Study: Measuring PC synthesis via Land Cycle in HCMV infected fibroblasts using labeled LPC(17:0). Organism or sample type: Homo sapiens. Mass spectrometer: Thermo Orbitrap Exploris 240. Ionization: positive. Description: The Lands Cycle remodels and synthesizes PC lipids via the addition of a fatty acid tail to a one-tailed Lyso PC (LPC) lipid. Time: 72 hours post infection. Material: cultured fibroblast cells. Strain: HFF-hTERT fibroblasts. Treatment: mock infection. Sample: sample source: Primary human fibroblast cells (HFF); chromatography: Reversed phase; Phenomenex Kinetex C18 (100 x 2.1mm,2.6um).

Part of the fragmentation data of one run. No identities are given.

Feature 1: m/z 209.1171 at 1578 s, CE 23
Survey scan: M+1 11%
[135.080,728]; [209.117,999]

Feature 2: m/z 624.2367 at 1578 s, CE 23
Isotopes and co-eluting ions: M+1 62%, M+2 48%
[68.025,999]; [159.854,815];
[188.938,883]; [588.948,919]

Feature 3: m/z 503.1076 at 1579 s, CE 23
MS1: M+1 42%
[65.098,216]; [149.045,327];
[184.193,191]; [281.052,267];
[299.062,885]; [344.068,228];
[403.708,182]; [415.034,999]

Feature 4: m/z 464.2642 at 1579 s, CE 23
[66.918,999]; [125.001,969];
[133.862,911]; [267.255,969]

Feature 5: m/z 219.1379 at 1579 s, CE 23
[85.097,326]; [88.033,362];
[104.042,360]; [166.163,314];
[219.138,999]

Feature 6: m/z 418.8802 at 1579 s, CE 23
[75.031,814]; [165.019,823];
[325.655,999]; [332.750,746];
[355.323,825]

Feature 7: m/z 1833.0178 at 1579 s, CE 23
[240.246,922]; [335.419,891];
[443.122,948]; [1336.342,999]

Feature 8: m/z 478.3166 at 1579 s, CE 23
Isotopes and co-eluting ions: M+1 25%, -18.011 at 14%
[78.574,651]; [141.430,562];
[202.066,999]; [293.052,727];
[422.788,598]

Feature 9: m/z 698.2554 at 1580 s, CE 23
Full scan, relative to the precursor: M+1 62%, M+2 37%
[80.948,359]; [108.055,309];
[133.990,305]; [221.085,495];
[239.095,627]; [295.103,949];
[313.114,421]; [369.122,999];
[462.816,270]; [545.487,279]

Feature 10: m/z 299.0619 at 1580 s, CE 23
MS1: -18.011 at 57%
[88.124,480]; [109.084,506];
[124.033,462]; [135.080,510];
[270.166,446]; [299.062,999]

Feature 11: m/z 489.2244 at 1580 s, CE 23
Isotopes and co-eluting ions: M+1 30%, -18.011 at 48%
[87.063,46]; [103.078,44];
[119.903,49]; [144.845,48];
[290.279,41]; [429.737,54];
[447.136,45]; [489.225,999]

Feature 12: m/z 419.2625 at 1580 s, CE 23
[90.035,895]; [117.852,947];
[183.092,861]; [312.150,978];
[324.724,999]

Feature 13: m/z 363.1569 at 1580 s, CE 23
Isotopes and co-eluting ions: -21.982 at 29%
[128.040,122]; [192.041,174];
[225.814,131]; [363.156,999]

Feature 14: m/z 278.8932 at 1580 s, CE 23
[70.051,620]; [80.948,999];
[103.977,595]; [127.946,661];
[138.145,607]; [177.124,723]

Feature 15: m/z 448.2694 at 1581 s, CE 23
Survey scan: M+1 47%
[112.039,845]; [182.983,849];
[288.311,999]; [344.898,900];
[421.438,784]

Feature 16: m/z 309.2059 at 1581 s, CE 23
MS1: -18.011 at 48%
[53.972,922]; [106.077,920];
[138.035,988]; [189.933,960];
[192.917,999]

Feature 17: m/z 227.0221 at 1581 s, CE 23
[103.915,723]; [121.918,672];
[167.195,642]; [210.185,999]

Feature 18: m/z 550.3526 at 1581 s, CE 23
[67.940,911]; [177.109,933];
[221.015,819]; [232.850,981];
[456.912,999]

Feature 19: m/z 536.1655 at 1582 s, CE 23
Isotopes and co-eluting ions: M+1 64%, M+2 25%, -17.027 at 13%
[71.991,246]; [281.052,387];
[299.061,999]; [386.124,311];
[409.835,265]; [415.035,635];
[503.106,584]

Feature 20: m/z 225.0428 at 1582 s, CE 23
[57.978,183]; [61.031,183];
[98.117,186]; [156.073,161];
[225.043,999]

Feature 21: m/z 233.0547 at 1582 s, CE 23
[69.024,145]; [88.978,133];
[97.112,131]; [135.924,170];
[179.060,134]; [233.055,999]

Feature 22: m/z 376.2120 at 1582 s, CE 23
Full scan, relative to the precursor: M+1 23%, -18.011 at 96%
[51.954,808]; [57.008,859];
[69.060,852]; [88.978,999];
[100.027,879]; [103.861,765];
[110.064,770]; [166.983,843];
[234.026,840]; [354.920,775]

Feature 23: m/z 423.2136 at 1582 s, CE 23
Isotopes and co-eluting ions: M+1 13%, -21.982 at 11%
[58.957,36]; [118.839,46];
[156.890,36]; [282.243,37];
[333.784,38]; [365.123,37];
[423.214,999]

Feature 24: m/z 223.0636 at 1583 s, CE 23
[64.971,77]; [66.031,67];
[71.098,72]; [86.891,68];
[95.102,75]; [109.916,73];
[166.926,75]; [223.064,999]

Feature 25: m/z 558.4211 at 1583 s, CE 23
[67.279,882]; [69.712,743];
[133.086,999]; [192.423,749];
[208.420,937]

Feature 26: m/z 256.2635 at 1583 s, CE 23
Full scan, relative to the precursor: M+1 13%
[65.912,6]; [256.263,999]

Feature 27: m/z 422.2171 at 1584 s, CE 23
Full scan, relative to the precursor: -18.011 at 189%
[75.909,789]; [86.042,771];
[103.984,948]; [237.235,999];
[326.038,804]; [359.166,907]

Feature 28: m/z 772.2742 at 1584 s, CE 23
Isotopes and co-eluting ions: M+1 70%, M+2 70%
[88.978,952]; [93.964,788];
[107.967,999]; [125.936,827];
[240.851,736]; [491.798,699]

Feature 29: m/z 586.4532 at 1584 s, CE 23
[69.597,916]; [71.216,925];
[81.276,967]; [84.428,935];
[96.715,943]; [97.619,999];
[107.807,885]; [151.323,967];
[321.126,948]; [500.537,934]

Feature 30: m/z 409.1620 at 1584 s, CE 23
[71.091,116]; [72.025,101];
[76.984,100]; [90.046,96];
[127.948,96]; [133.080,96];
[149.062,91]; [213.935,92];
[409.162,999]

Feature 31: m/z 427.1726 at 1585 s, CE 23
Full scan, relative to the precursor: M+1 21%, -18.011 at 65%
[51.502,65]; [51.564,54];
[55.539,76]; [194.523,57];
[427.172,999]

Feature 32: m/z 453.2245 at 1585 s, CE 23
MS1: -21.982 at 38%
[63.074,98]; [70.068,98];
[159.875,104]; [300.189,121];
[442.494,114]; [453.225,999]

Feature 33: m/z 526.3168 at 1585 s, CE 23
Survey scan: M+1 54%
[245.942,458]; [327.200,999];
[340.832,511]; [390.973,441]

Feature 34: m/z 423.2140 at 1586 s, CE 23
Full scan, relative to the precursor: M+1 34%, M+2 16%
[78.023,978]; [97.879,886];
[132.974,858]; [145.103,895];
[155.122,801]; [155.166,970];
[155.188,979]; [270.173,901];
[329.808,999]

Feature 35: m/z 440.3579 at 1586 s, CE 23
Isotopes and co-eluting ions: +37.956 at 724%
[88.978,967]; [168.025,798];
[265.256,841]; [377.754,958];
[423.331,999]

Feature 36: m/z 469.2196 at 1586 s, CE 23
[56.957,99]; [59.900,101];
[67.067,106]; [178.957,108];
[202.089,183]; [239.155,98];
[317.323,121]; [331.876,106];
[420.754,97]; [469.220,999]

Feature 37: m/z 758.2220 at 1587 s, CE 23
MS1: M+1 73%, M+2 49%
[221.085,121]; [239.095,205];
[281.051,271]; [295.103,98];
[299.062,999]; [355.070,490];
[359.029,320]; [415.037,330];
[429.089,498]; [503.108,569]

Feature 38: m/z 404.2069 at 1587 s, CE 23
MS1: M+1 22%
[50.584,863]; [53.542,758];
[57.133,999]; [63.309,790];
[69.107,928]; [117.804,867];
[127.942,850]

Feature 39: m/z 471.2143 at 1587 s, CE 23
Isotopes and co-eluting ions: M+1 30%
[140.938,56]; [196.019,71];
[202.089,124]; [256.951,81];
[471.214,999]

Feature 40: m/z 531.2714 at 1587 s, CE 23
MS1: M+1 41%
[121.136,86]; [195.137,83];
[292.913,87]; [300.886,90];
[322.175,86]; [531.271,999]

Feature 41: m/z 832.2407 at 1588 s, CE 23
[202.066,97]; [221.085,112];
[239.096,132]; [281.052,136];
[299.062,397]; [355.070,999];
[359.028,95]; [415.037,158];
[429.089,153]; [712.141,95]

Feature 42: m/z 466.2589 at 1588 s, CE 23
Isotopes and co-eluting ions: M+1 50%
[88.114,886]; [131.156,873];
[237.206,872]; [238.755,782];
[322.298,999]

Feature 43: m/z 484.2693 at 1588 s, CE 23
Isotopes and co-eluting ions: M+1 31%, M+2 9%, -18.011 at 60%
[87.922,120]; [133.086,189];
[202.089,212]; [209.119,148];
[349.050,121]; [467.358,203];
[484.275,999]

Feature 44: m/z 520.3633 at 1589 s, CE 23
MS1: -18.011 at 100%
[59.062,765]; [183.213,948];
[265.227,841]; [396.815,887];
[443.535,789]; [489.055,999]

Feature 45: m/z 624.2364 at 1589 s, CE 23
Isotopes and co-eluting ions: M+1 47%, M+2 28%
[67.044,539]; [80.905,483];
[127.133,562]; [221.084,593];
[239.094,999]; [252.962,579];
[255.318,551]; [295.101,606];
[369.123,771]

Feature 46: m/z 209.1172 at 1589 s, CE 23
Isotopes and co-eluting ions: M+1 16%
[135.080,865]; [209.117,999]

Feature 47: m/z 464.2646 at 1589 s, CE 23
[52.581,999]; [59.754,953];
[78.770,867]; [83.851,879];
[89.770,855]; [95.217,939];
[106.350,873]; [128.687,903];
[339.463,957]

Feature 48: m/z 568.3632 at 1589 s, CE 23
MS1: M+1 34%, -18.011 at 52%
[125.895,999]; [143.860,901];
[196.227,694]; [307.247,802];
[321.950,851]; [351.346,847];
[392.746,775]; [412.766,777];
[486.139,788]; [538.433,970]

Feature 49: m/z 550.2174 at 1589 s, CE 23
[95.956,608]; [99.983,519];
[202.089,999]; [329.770,548];
[420.742,707]; [421.227,591]

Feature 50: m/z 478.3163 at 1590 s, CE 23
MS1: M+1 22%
[83.095,828]; [118.017,888];
[167.928,911]; [304.948,773];
[310.012,999]; [336.250,753]

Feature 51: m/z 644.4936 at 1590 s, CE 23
[67.970,780]; [105.070,939];
[180.014,999]; [281.165,848];
[360.673,879]

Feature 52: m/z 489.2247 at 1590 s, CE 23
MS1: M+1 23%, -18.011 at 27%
[190.919,14]; [191.864,16];
[418.996,22]; [443.503,18];
[489.225,999]

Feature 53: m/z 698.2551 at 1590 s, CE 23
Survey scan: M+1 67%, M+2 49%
[94.084,300]; [135.059,262];
[221.084,669]; [239.095,999];
[295.104,940]; [299.061,329];
[329.652,252]; [369.122,791]

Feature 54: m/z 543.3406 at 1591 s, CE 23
[67.897,915]; [103.080,999];
[107.999,913]; [506.212,951];
[521.495,991]

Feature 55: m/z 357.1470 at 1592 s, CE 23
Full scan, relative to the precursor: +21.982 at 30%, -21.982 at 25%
[132.000,112]; [140.134,121];
[287.008,104]; [357.147,999]

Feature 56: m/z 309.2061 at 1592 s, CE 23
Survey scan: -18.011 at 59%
[75.892,584]; [105.045,662];
[201.094,677]; [309.206,999]

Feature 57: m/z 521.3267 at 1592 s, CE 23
[56.819,910]; [101.474,967];
[126.409,949]; [126.414,995];
[146.514,966]; [180.901,999];
[275.171,817]; [420.215,899]

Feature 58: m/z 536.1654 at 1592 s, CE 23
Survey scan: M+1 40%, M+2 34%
[79.079,197]; [154.136,214];
[281.052,539]; [283.013,202];
[299.061,999]; [390.308,199];
[415.037,276]; [463.033,219];
[519.405,257]

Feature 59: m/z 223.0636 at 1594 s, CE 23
[67.899,57]; [117.943,67];
[207.033,94]; [223.064,999]

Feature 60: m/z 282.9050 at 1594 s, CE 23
[76.967,922]; [117.104,999]

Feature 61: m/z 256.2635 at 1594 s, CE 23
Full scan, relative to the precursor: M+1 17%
[256.263,999]

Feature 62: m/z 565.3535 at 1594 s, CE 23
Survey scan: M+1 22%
[70.897,354]; [105.070,999];
[133.086,542]; [141.857,365];
[174.827,320]; [210.178,329];
[311.029,319]; [399.113,336];
[496.687,355]; [522.195,352]

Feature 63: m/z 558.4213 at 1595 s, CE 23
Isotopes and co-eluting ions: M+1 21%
[133.086,999]; [134.000,483];
[190.060,573]; [215.821,677];
[215.898,486]; [397.928,489];
[446.892,583]; [558.423,562]

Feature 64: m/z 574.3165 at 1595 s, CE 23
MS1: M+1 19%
[62.258,898]; [70.258,837];
[75.229,856]; [93.243,858];
[96.410,934]; [105.070,939];
[196.387,915]; [237.884,951];
[482.831,999]

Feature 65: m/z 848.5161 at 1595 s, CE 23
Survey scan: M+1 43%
[89.060,676]; [105.070,567];
[113.099,470]; [133.086,999];
[146.028,518]; [177.112,939];
[253.145,479]; [279.154,506];
[319.819,441]

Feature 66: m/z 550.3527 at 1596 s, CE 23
[94.124,772]; [158.829,847];
[273.891,708]; [412.820,999];
[458.329,954]; [530.138,793];
[539.919,856]

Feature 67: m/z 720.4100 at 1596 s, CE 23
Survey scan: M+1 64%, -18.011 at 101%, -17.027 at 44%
[80.954,968]; [85.088,926];
[86.914,991]; [96.907,891];
[184.152,862]; [667.733,999]

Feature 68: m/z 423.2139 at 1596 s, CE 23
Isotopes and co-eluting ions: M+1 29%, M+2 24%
[89.060,28]; [133.086,30];
[149.136,13]; [195.162,14];
[312.072,15]; [371.755,18];
[423.214,999]

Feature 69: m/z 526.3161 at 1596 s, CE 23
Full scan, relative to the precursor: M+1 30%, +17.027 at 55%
[112.947,186]; [131.897,198];
[133.086,536]; [177.112,242];
[327.200,999]; [441.225,320]

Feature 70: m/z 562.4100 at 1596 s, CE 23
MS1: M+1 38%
[262.980,843]; [343.201,999];
[355.350,791]; [360.916,929];
[374.033,819]

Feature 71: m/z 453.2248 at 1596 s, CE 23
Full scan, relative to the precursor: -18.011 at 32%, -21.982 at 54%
[67.997,51]; [89.060,70];
[119.041,45]; [196.130,52];
[219.959,49]; [325.396,46];
[385.178,55]; [453.225,999]

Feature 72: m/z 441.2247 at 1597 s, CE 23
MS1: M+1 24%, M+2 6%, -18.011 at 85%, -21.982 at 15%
[90.090,12]; [200.047,14];
[201.103,16]; [259.865,13];
[312.199,13]; [441.224,999]

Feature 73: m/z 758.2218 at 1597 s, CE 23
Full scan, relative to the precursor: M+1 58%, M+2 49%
[149.045,113]; [221.085,127];
[239.095,273]; [281.051,303];
[299.062,999]; [355.070,458];
[359.028,450]; [415.037,384];
[429.088,703]; [503.107,569]

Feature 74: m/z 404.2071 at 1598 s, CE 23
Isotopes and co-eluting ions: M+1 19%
[56.942,863]; [87.243,671];
[91.787,708]; [99.944,806];
[114.200,786]; [153.357,728];
[171.518,920]; [260.829,999]

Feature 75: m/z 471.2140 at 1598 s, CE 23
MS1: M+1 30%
[64.011,31]; [84.865,28];
[101.960,29]; [160.096,31];
[202.066,79]; [471.214,999]

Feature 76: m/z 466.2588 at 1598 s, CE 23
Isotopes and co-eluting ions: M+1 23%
[57.338,999]; [58.692,907];
[59.872,839]; [63.701,857];
[106.546,858]; [112.643,822];
[301.068,868]; [308.029,930]

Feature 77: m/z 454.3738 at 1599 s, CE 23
[62.934,449]; [81.909,414];
[89.060,536]; [112.099,486];
[133.086,493]; [169.016,446];
[278.258,406]; [393.777,449];
[413.352,602]; [437.348,999]

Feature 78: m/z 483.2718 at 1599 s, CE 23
[276.833,18]; [348.665,16];
[403.398,16]; [483.271,999]

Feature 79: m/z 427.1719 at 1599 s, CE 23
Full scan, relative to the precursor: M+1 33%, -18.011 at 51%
[78.037,61]; [119.149,63];
[145.164,62]; [170.907,59];
[211.098,67]; [269.219,55];
[405.142,82]; [427.173,999]

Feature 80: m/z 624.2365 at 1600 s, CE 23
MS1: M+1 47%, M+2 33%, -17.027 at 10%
[88.978,751]; [239.094,957];
[295.103,970]; [315.337,999]

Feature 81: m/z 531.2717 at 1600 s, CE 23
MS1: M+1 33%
[87.005,30]; [107.051,33];
[122.002,31]; [283.873,29];
[284.946,32]; [363.087,28];
[531.271,999]

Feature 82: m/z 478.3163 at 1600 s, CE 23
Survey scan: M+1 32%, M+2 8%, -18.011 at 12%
[63.922,672]; [71.987,999];
[73.933,656]; [86.932,702];
[135.947,769]; [233.911,726]

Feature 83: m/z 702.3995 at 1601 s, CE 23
[88.896,351]; [88.978,361];
[89.060,780]; [93.986,330];
[133.086,999]; [168.012,335];
[176.108,330]; [177.112,672];
[312.040,367]; [503.305,812]

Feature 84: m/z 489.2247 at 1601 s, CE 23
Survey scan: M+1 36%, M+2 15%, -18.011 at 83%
[168.206,23]; [400.986,32];
[418.995,28]; [484.739,23];
[489.225,999]

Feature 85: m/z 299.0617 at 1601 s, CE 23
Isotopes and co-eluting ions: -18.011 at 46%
[69.078,191]; [225.127,999];
[281.052,248]; [287.041,246];
[299.062,846]

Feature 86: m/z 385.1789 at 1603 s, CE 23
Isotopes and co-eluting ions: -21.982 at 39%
[62.077,52]; [113.119,54];
[126.889,51]; [149.022,53];
[385.178,999]

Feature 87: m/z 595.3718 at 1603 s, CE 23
[124.045,853]; [164.927,999];
[284.738,920]; [444.275,878];
[496.043,837]

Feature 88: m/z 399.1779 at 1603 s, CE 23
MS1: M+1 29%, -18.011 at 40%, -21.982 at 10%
[77.049,8]; [116.107,15];
[134.117,17]; [199.073,23];
[280.234,8]; [296.294,9];
[299.162,23]; [380.351,15];
[381.357,15]; [399.178,999]

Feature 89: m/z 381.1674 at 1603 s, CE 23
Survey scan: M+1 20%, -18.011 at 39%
[103.114,19]; [129.930,21];
[291.028,19]; [381.167,999]

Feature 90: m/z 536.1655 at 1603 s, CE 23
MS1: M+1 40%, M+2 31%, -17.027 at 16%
[281.051,260]; [299.061,999];
[415.037,485]; [503.106,329]

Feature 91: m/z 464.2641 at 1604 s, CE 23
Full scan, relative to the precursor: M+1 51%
[56.994,839]; [63.897,999];
[66.043,958]; [194.009,947];
[234.999,969]; [277.229,931];
[313.738,913]; [408.152,932]

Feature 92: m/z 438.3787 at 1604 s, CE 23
[115.955,562]; [239.149,999];
[244.802,551]; [331.757,539];
[397.167,558]; [418.919,654]

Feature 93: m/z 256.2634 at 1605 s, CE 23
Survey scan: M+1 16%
[256.263,999]

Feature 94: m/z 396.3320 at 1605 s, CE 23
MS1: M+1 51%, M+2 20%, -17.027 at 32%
[116.108,623]; [134.118,803];
[149.966,510]; [299.856,481];
[360.321,507]; [378.337,999]

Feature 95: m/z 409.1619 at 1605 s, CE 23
[51.894,65]; [51.972,71];
[163.957,75]; [165.792,69];
[254.789,75]; [409.162,999]

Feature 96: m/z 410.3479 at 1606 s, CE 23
[59.963,999]; [225.765,808];
[369.125,819]; [404.261,824]

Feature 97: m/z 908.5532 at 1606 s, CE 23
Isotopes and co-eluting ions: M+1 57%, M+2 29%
[105.070,448]; [131.923,391];
[133.086,999]; [168.877,334];
[177.112,509]; [256.186,363];
[329.190,465]; [429.089,355];
[430.089,428]; [434.248,395]

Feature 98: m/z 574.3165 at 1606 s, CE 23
[82.996,763]; [113.014,764];
[119.098,819]; [243.267,939];
[485.296,999]; [558.609,968]

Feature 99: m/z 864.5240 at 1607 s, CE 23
[105.070,977]; [133.086,999];
[171.098,519]; [177.113,544];
[202.089,926]; [202.983,507];
[207.849,513]; [379.008,610];
[418.169,530]; [442.444,482]

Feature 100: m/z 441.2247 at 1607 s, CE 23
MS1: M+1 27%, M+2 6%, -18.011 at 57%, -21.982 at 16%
[90.005,13]; [113.112,14];
[198.866,12]; [199.121,12];
[284.315,15]; [372.828,12];
[441.225,999]

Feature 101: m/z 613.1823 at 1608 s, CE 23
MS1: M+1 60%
[109.104,227]; [198.171,296];
[240.036,252]; [275.694,236];
[355.070,459]; [356.071,565];
[357.068,597]; [358.067,999];
[588.271,265]; [613.181,257]

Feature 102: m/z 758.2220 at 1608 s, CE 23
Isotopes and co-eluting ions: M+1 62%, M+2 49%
[184.073,137]; [221.084,139];
[239.095,210]; [281.051,267];
[299.061,999]; [355.070,439];
[359.028,425]; [415.037,468];
[429.088,622]; [503.107,581]

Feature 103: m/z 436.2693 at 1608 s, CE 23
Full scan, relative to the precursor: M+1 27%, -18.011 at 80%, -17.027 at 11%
[57.973,780]; [69.065,726];
[71.088,804]; [96.984,776];
[101.958,720]; [103.864,889];
[137.082,999]; [141.960,814];
[198.108,812]; [340.163,940]

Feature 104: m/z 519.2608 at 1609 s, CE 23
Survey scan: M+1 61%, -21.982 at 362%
[57.050,33]; [181.114,29];
[183.177,32]; [184.154,37];
[299.061,62]; [519.261,999]

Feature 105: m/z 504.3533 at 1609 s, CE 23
[251.930,636]; [299.062,860];
[300.062,999]; [416.037,676];
[453.098,571]

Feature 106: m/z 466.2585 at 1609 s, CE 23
[50.957,847]; [52.895,916];
[56.997,852]; [79.038,999];
[103.069,874]; [228.935,887];
[260.257,889]

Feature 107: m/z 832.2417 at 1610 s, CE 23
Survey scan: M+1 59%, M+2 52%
[117.040,173]; [221.085,239];
[239.095,292]; [281.052,226];
[299.062,645]; [300.063,209];
[355.070,999]; [356.071,924];
[416.038,202]; [553.588,179]

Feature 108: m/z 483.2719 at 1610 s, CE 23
[89.060,999]; [101.113,409];
[133.086,874]; [283.176,549];
[327.200,451]; [368.894,544];
[399.177,730]; [410.882,477];
[467.355,619]

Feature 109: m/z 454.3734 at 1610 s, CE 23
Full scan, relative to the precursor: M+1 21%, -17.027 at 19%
[53.040,564]; [89.060,999];
[129.839,460]; [133.086,544];
[148.109,508]; [257.283,446];
[267.293,462]; [409.869,507];
[437.346,646]

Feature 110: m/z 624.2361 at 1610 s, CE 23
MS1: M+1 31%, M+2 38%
[108.111,491]; [115.026,520];
[221.085,579]; [295.102,999];
[319.782,519]; [392.887,461];
[397.744,513]; [587.400,622];
[597.144,532]; [611.700,488]

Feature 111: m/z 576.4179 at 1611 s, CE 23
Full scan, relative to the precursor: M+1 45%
[96.095,259]; [102.128,999];
[127.921,286]; [165.069,250];
[239.096,302]

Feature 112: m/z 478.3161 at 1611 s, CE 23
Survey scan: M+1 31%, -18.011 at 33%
[54.079,854]; [155.183,987];
[174.074,955]; [249.816,930];
[267.800,918]; [343.104,924];
[346.976,868]; [405.330,999];
[411.117,961]; [428.048,902]

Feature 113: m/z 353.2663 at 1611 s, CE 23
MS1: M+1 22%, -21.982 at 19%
[55.976,41]; [67.911,39];
[89.094,41]; [122.978,39];
[136.155,43]; [185.126,43];
[353.266,999]

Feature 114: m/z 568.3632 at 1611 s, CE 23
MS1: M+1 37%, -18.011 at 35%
[89.060,863]; [113.031,794];
[124.154,808]; [141.142,999];
[172.821,877]; [412.132,976]

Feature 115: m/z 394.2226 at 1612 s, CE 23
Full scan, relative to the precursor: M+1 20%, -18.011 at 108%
[159.869,786]; [209.117,999];
[217.043,677]; [247.173,717];
[336.747,690]

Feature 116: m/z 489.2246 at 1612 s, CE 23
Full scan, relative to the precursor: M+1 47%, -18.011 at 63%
[53.028,17]; [113.055,21];
[113.134,19]; [176.845,21];
[206.956,21]; [258.208,23];
[284.968,19]; [409.976,19];
[489.225,999]

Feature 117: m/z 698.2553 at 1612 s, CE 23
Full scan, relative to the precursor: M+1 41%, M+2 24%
[221.085,528]; [225.043,364];
[239.095,502]; [281.049,310];
[295.104,999]; [299.062,324];
[369.122,787]; [374.802,258]

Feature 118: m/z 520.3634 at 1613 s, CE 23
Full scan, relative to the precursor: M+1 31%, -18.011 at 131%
[55.911,825]; [97.082,884];
[143.976,999]; [165.001,793];
[173.993,803]; [241.986,803];
[247.201,911]; [299.773,893];
[440.747,917]
